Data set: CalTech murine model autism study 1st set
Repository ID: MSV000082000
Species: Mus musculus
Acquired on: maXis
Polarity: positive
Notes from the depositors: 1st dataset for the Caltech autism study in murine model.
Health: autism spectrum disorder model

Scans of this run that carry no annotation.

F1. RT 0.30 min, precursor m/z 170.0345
over 33%: 170.036
8 to 33%: 151.050, 152.025
up to 8%: 118.923, 124.002, 124.089, 143.042, 152.072, 153.029

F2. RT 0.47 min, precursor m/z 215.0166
over 33%: 173.986, 191.972, 215.015
8 to 33%: 121.994, 130.053, 132.959, 137.044, 141.960, 156.981, 167.077, 206.003, 207.967, 209.981, 210.992

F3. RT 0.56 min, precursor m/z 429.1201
over 33%: 307.083
8 to 33%: 84.044, 130.052, 131.996, 136.059, 179.049, 182.085, 231.051, 235.017, 305.092, 308.089, 355.074
up to 8%: 165.061, 288.065

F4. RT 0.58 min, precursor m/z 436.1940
over 33%: 148.060, 305.101
8 to 33%: 130.051, 132.102, 149.066, 158.044
up to 8%: 84.045, 102.055, 131.048, 147.857, 158.100, 223.069, 241.086, 306.101

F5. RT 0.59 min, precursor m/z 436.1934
over 33%: 148.060, 305.098
8 to 33%: 130.050, 132.103, 158.046, 306.104
up to 8%: 133.105, 147.935, 149.065, 193.046, 269.021, 269.074, 287.090, 399.980

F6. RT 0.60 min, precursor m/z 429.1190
over 33%: 307.086
8 to 33%: 84.046, 130.050, 136.061, 177.032, 308.085, 355.079
up to 8%: 148.064, 179.049, 199.071, 209.007, 211.018, 245.090, 305.096

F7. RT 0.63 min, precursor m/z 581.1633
over 33%: 148.061, 231.043, 305.099
8 to 33%: 88.040, 130.051, 145.062, 158.047, 177.033, 235.022, 306.102, 307.086, 355.075, 409.087, 484.121

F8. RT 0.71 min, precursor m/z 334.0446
over 33%: 334.047
8 to 33%: 81.033, 84.045, 130.049, 207.021, 224.981, 231.047, 258.996, 271.025, 288.063, 303.032, 313.998, 318.956, 326.839

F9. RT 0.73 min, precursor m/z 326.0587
over 33%: 326.059
8 to 33%: 84.047, 130.050, 140.001, 206.042, 207.016, 207.087, 207.142, 224.989, 257.085, 267.973, 274.076, 281.043, 298.048

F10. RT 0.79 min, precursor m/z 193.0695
over 33%: 136.062, 170.066
8 to 33%: 132.960, 150.971, 168.979, 174.973, 193.069
up to 8%: 88.019, 134.975, 146.000, 146.029, 148.992, 164.984, 173.965

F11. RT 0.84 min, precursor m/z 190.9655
over 33%: 132.960, 136.062, 170.066
8 to 33%: 88.020, 128.076, 134.032, 138.989, 146.028, 150.972, 159.014, 162.969, 167.062, 173.962, 173.986

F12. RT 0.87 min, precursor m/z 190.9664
over 33%: 136.061, 170.067
8 to 33%: 98.978, 132.957, 136.963, 144.952, 146.025, 149.016, 162.974, 167.005, 170.023, 183.021
up to 8%: 139.996, 144.002

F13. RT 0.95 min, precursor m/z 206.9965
over 33%: 164.984, 206.999
8 to 33%: 94.076, 98.973, 116.965, 116.982, 123.967, 132.934, 134.975, 150.966, 153.051, 189.094, 191.034, 198.118

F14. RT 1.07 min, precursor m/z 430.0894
over 33%: 137.046, 327.005, 345.014
8 to 33%: 138.051, 208.975, 226.988, 232.029, 254.991, 269.085, 295.985, 298.049, 323.009, 346.015, 364.072

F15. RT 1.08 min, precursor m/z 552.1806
over 33%: 152.057, 284.100
8 to 33%: 224.039, 422.103
up to 8%: 135.031, 137.045, 153.056, 285.099, 290.058, 311.030, 329.043, 356.079

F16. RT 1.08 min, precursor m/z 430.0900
over 33%: 137.046, 327.005, 345.015
8 to 33%: 208.977, 232.025, 250.984, 298.048, 328.007, 364.076
up to 8%: 115.040, 138.055, 218.971, 226.987, 235.012

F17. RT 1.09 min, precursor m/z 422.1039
over 33%: 137.047, 224.041, 290.060, 329.042, 356.083
8 to 33%: 193.002, 206.996, 208.978, 211.014, 250.986, 311.033, 330.048, 383.036
up to 8%: 422.099

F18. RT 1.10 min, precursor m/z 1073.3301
over 33%: 137.046, 269.088, 537.170
8 to 33%: 538.170
up to 8%: 138.049, 270.091, 539.179

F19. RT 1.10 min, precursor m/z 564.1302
over 33%: 137.047, 327.004
8 to 33%: 269.089, 298.046, 328.008, 345.014, 364.069, 430.090, 459.042
up to 8%: 138.050, 152.059, 208.977, 232.023, 323.011

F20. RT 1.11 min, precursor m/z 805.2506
over 33%: 137.047, 269.089
8 to 33%: 537.170
up to 8%: 138.046, 538.175

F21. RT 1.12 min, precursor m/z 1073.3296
over 33%: 137.047, 269.089, 537.169
8 to 33%: 270.091, 538.167
up to 8%: 138.047

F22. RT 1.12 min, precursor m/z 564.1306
over 33%: 137.047, 327.005
8 to 33%: 133.050, 138.049, 152.056, 208.976, 232.025, 269.088, 298.048, 328.009, 345.014, 346.012, 364.068, 430.110

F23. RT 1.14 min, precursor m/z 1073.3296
over 33%: 137.047, 269.088, 537.171
8 to 33%: 538.173
up to 8%: 270.090, 539.168

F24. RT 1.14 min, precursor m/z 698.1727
over 33%: 137.047, 327.005, 345.015
8 to 33%: 138.049, 232.029, 269.087, 311.034, 327.052, 344.053, 430.087, 459.050, 563.658, 564.144, 591.079

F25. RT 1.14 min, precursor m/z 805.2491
over 33%: 137.047, 269.089
8 to 33%: 537.181
up to 8%: 116.061, 138.051, 153.061, 232.044, 270.095, 288.943, 345.025, 431.980, 456.071, 457.867, 538.192

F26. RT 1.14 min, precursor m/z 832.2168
over 33%: 137.047, 152.057, 269.090, 327.001, 563.658, 564.153, 564.632
8 to 33%: 133.051, 284.100, 345.017, 347.019, 430.089, 459.047, 591.071

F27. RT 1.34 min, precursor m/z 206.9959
over 33%: 176.984, 206.994
8 to 33%: 122.984, 132.962, 134.992, 146.972, 150.972, 151.974, 164.982, 165.007, 178.965
up to 8%: 143.118, 143.997, 174.984

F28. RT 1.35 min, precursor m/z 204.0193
over 33%: 98.974, 176.985
8 to 33%: 116.985, 118.090, 134.995, 150.971, 158.018, 158.973, 169.070, 172.949, 177.014, 179.041, 187.070, 193.994

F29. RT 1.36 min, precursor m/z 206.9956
over 33%: 206.994
8 to 33%: 102.949, 115.039, 125.027, 130.156, 135.024, 144.959, 146.978, 147.003, 164.982, 175.980, 188.801, 189.966, 197.036

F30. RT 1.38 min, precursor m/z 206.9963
over 33%: 206.994
8 to 33%: 164.982, 181.022, 189.008, 194.976
up to 8%: 131.000, 132.958, 136.958, 143.002, 149.014, 159.083, 160.951, 170.970, 181.999

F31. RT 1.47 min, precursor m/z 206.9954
over 33%: 206.996
8 to 33%: 95.090, 101.007, 116.980, 131.000, 132.964, 142.950, 160.952, 164.977, 176.986, 179.001
up to 8%: 116.964, 150.973, 179.866

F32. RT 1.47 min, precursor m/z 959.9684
over 33%: 959.967
8 to 33%: 181.001, 407.845, 416.966, 451.492, 716.243, 782.572, 789.900, 925.913
up to 8%: 389.831, 486.917, 518.695, 590.733, 623.048

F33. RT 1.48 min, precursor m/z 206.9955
over 33%: 206.996
8 to 33%: 90.950, 132.958, 142.990, 146.976, 150.967, 159.001, 161.029, 164.988, 179.016, 183.012, 183.033, 183.919, 195.018

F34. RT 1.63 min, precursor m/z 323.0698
over 33%: 76.040, 130.051, 249.148, 292.058
8 to 33%: 84.048, 97.026, 131.047, 136.066, 153.065, 162.022, 179.044, 210.017, 259.046, 306.073

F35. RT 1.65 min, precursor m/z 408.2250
over 33%: 408.226
8 to 33%: 129.100, 168.083, 186.124, 203.099, 263.165, 311.191, 365.947, 395.701, 399.199, 402.221, 405.662, 405.923, 406.709

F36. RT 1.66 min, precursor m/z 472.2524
over 33%: 472.252
8 to 33%: 101.070, 102.058, 129.104, 136.062, 152.056, 181.059, 234.103, 469.250
up to 8%: 126.056, 256.009, 287.151, 321.031, 403.202

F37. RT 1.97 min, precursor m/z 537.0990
over 33%: 136.063, 428.033, 508.010, 537.098
8 to 33%: 86.099, 159.065, 173.123, 215.138, 231.049, 437.158, 464.120, 497.900, 520.013, 535.282

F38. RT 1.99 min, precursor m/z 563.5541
over 33%: 129.101, 136.061, 395.009, 428.034, 481.950, 508.001, 563.555
8 to 33%: 141.916, 222.125, 227.101, 238.159, 368.225, 519.048, 560.008

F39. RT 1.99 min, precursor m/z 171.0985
over 33%: 171.100
8 to 33%: 88.953, 93.039, 110.975, 111.987, 121.008, 127.078, 130.009, 146.997, 150.014, 150.087, 153.973
up to 8%: 143.082, 153.948

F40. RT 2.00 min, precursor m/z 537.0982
over 33%: 136.063, 159.089, 507.996, 537.099
8 to 33%: 120.079, 129.104, 130.051, 137.061, 159.073, 249.014, 407.204, 428.003, 428.038, 471.764

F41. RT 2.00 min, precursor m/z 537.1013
over 33%: 136.061, 428.035, 508.005, 537.098
8 to 33%: 116.073, 177.034, 384.168, 437.146, 464.119, 472.580, 526.070, 533.480, 534.289, 534.552

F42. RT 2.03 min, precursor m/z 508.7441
over 33%: 508.743
8 to 33%: 84.080, 129.103, 130.071, 195.111, 261.891, 266.149, 337.182, 400.276, 429.227, 458.791, 496.521, 499.742, 506.284

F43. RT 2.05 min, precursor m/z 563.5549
over 33%: 136.062
8 to 33%: 86.099, 129.099, 173.134, 217.082, 262.103, 300.113, 477.746, 488.257, 506.251, 507.999, 522.731, 556.173, 557.759

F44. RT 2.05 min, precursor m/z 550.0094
over 33%: 133.969, 526.998
8 to 33%: 87.102, 115.960, 120.080, 129.104, 405.151, 477.660, 502.807, 526.508, 527.493, 527.995, 546.926, 547.666

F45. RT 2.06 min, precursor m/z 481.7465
over 33%: 86.098, 134.045, 247.133
8 to 33%: 129.104, 227.157, 258.162, 261.163, 343.725, 358.689, 401.232, 415.230, 416.232, 472.732, 481.748

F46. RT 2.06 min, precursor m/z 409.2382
over 33%: 409.237
8 to 33%: 86.098, 110.071, 120.080, 129.102, 217.132, 322.185
up to 8%: 196.109, 209.104, 233.164, 261.157, 338.145, 340.700, 358.210

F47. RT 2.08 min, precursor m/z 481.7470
over 33%: 86.098, 134.044, 247.131, 415.228
8 to 33%: 135.045, 136.077, 196.058, 277.116, 358.683, 374.238, 415.285, 416.734, 479.194, 481.745

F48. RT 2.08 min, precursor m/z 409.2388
over 33%: 409.236
8 to 33%: 86.098, 110.072, 120.083, 129.101, 132.106, 136.063, 209.100, 234.127, 245.132, 340.705, 351.689, 368.441, 380.283

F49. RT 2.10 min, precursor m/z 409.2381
over 33%: 409.238
8 to 33%: 86.097, 116.061, 136.086, 155.081, 181.088, 191.095, 197.126, 223.159, 245.128, 331.331, 342.688, 407.202, 407.227

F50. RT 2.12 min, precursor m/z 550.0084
over 33%: 526.510, 526.999
8 to 33%: 89.060, 115.961, 129.067, 133.968, 187.952, 418.784, 526.947, 527.498, 547.360, 547.809, 548.299, 548.348

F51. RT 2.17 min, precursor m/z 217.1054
over 33%: 217.103
8 to 33%: 132.960, 155.978, 158.014, 163.121, 167.025, 173.984, 174.970, 191.996, 192.978, 209.052
up to 8%: 130.992, 150.969, 151.939

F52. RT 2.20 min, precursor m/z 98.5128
over 33%: 78.000, 87.005, 96.009
8 to 33%: 86.008

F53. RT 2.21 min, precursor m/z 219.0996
over 33%: 219.102
8 to 33%: 134.922, 134.996, 159.021, 167.023, 178.023
up to 8%: 142.983, 189.043, 203.116

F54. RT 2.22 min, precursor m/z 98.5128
over 33%: 87.003, 96.012
8 to 33%: 87.070, 87.086

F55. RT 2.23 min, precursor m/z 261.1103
over 33%: 261.110
8 to 33%: 173.984, 216.113, 239.060
up to 8%: 131.972, 134.066, 157.996, 161.011, 165.006, 167.021, 189.130, 193.056, 204.116, 258.148

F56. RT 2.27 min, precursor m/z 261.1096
over 33%: 219.102, 237.107
8 to 33%: 115.056, 116.070, 140.012, 147.092, 164.059, 180.052, 191.949, 195.020, 220.100, 222.134, 237.001, 242.036

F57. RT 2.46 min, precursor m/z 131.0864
over 33%: 131.086
8 to 33%: 86.097, 116.063
up to 8%: 87.100, 91.056, 103.056, 106.024, 113.966, 115.055, 127.972, 128.062

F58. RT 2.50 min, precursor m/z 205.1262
over 33%: 205.126
8 to 33%: 131.069, 137.026, 142.941, 153.057, 163.143, 164.986, 170.044, 181.995, 187.116, 194.995
up to 8%: 141.067, 141.976, 181.932

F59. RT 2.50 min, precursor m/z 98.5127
over 33%: 87.008, 95.011, 96.010
8 to 33%: 90.007

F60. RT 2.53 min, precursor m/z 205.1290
over 33%: 205.127
8 to 33%: 103.025, 113.966, 138.134, 159.099, 169.067, 178.116, 181.984, 187.114, 193.070
up to 8%: 99.062, 121.035

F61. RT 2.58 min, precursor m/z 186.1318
over 33%: 163.119, 186.130
8 to 33%: 75.027, 95.016, 98.976, 100.990, 119.965, 126.106, 145.106, 159.116, 164.057, 167.081, 169.121, 173.971

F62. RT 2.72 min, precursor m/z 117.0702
over 33%: 117.070
8 to 33%: 115.053

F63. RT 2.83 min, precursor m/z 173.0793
over 33%: 173.078
8 to 33%: 117.075, 131.927, 133.971, 149.940, 153.023, 155.972
up to 8%: 129.065, 144.940, 152.962, 155.152

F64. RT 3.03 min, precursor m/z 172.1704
over 33%: 172.171
up to 8%: 88.953, 117.072, 130.932, 132.932, 147.000, 149.892, 149.942, 150.973, 153.958, 153.980

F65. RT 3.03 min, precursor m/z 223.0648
over 33%: 223.064
8 to 33%: 207.035, 209.014
up to 8%: 119.046, 131.000, 144.893, 151.096, 156.987, 163.045, 179.131, 191.020, 196.975, 202.035, 206.042

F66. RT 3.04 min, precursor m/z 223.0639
over 33%: 223.064
8 to 33%: 207.035, 209.011
up to 8%: 135.049, 159.008, 177.004, 182.966, 191.005, 192.000, 200.973, 206.980, 208.032, 208.973, 210.988

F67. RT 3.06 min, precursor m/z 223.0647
over 33%: 191.002, 207.034, 223.062
8 to 33%: 74.933, 93.070, 125.964, 136.971, 163.108, 182.989, 191.918, 194.987, 195.076, 209.010, 210.010

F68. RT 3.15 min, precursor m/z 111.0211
over 33%: 78.000, 87.004, 96.010, 99.013
8 to 33%: 88.006, 88.024, 92.073, 95.990, 97.009, 98.010, 100.009, 105.018, 106.017, 109.021

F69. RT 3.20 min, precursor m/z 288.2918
over 33%: 288.292
8 to 33%: 106.086, 235.212, 245.986, 247.953
up to 8%: 88.076, 152.933, 167.141, 173.055, 188.954, 189.083, 227.195, 269.171, 273.993

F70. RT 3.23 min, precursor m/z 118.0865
over 33%: 118.086
up to 8%: 91.054

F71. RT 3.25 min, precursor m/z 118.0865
over 33%: 118.087
8 to 33%: 106.027

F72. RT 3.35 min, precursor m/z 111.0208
over 33%: 87.004, 96.012, 97.010, 99.013
8 to 33%: 79.017, 86.983, 88.004, 89.001, 97.033, 98.007, 99.115, 108.021, 109.019
up to 8%: 97.093

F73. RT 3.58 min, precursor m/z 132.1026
over 33%: 132.105
8 to 33%: 86.095, 90.946, 109.018, 112.987, 115.967, 128.950

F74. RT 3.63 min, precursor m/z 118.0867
over 33%: 118.086
up to 8%: 103.957

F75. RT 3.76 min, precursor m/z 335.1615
over 33%: 335.164
8 to 33%: 135.007, 136.065, 149.013, 168.978, 187.944, 189.005, 201.129, 220.022, 224.942, 251.839, 305.064, 333.113, 333.210

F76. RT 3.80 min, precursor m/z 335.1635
over 33%: 335.164
8 to 33%: 97.065, 116.987, 129.053, 129.077, 149.059, 213.223, 294.895, 318.927, 327.871, 333.248, 333.332
up to 8%: 180.110, 297.182

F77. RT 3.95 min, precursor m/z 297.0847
over 33%: 83.023, 117.067, 129.073, 156.973, 167.071, 184.201, 185.077, 202.841, 225.044, 254.911, 267.006, 267.996, 281.056, 283.032

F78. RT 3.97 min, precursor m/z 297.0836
over 33%: 129.074, 159.034, 191.009, 199.023, 205.995, 237.049, 241.200, 265.021, 266.995, 268.002, 269.072, 277.181, 281.048, 284.033

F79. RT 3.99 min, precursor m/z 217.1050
over 33%: 217.105
8 to 33%: 83.086, 117.019, 135.925, 158.958, 182.986
up to 8%: 116.982, 143.085, 146.964, 151.941, 169.990, 174.951, 215.033

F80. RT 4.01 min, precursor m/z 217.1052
over 33%: 217.104
8 to 33%: 142.976, 151.940, 157.990, 175.987, 188.026, 194.008, 210.919
up to 8%: 134.974, 173.984, 185.138

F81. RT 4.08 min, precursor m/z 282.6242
over 33%: 118.919, 154.942, 172.957, 190.962, 192.956, 228.977
8 to 33%: 82.012, 123.117, 131.014, 176.971, 195.128, 211.946, 234.943, 252.108

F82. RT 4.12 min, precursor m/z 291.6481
over 33%: 104.109, 136.930, 183.145, 184.073, 210.968, 216.979, 280.089
8 to 33%: 112.991, 123.068, 125.000, 131.902, 154.940, 198.971, 281.024

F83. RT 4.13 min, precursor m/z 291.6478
over 33%: 180.958, 184.073, 283.143
8 to 33%: 81.075, 86.097, 112.991, 124.997, 162.945, 186.063, 210.972, 216.980, 240.097, 262.029, 270.067

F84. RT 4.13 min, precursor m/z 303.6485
over 33%: 81.075, 86.096, 125.002, 136.932, 154.945, 162.949, 171.010, 172.951, 184.080, 239.050, 258.130, 267.933, 271.026, 302.140

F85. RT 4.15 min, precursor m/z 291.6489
over 33%: 104.107, 118.926, 158.038, 162.942, 167.042, 172.952, 187.028, 192.959, 228.988, 240.096, 262.115, 271.175, 275.161, 282.986

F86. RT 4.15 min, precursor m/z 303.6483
over 33%: 81.069, 88.041, 106.050, 136.929, 154.943, 172.954, 184.076, 186.007, 190.966, 210.968, 217.909, 228.976, 238.075, 251.092

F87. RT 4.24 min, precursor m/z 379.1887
over 33%: 379.189
8 to 33%: 123.078, 129.073, 137.967, 235.905, 251.216, 252.935, 291.066, 308.870, 310.903, 332.803, 336.890, 336.965, 377.234

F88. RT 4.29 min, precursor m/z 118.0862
over 33%: 118.087
up to 8%: 104.937

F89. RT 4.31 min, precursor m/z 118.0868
over 33%: 118.085
8 to 33%: 116.973, 117.071, 117.963
up to 8%: 117.982, 118.116

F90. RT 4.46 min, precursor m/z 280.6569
over 33%: 83.019, 143.002, 156.894, 184.073, 213.117, 215.922, 222.117, 225.908, 238.999, 269.134
8 to 33%: 107.967, 197.967, 198.967, 240.092

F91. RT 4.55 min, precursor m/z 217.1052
over 33%: 217.105
8 to 33%: 98.975, 133.967, 152.894, 159.083, 193.018
up to 8%: 116.973, 155.971, 158.015, 171.144, 173.937, 174.960, 175.972, 213.045
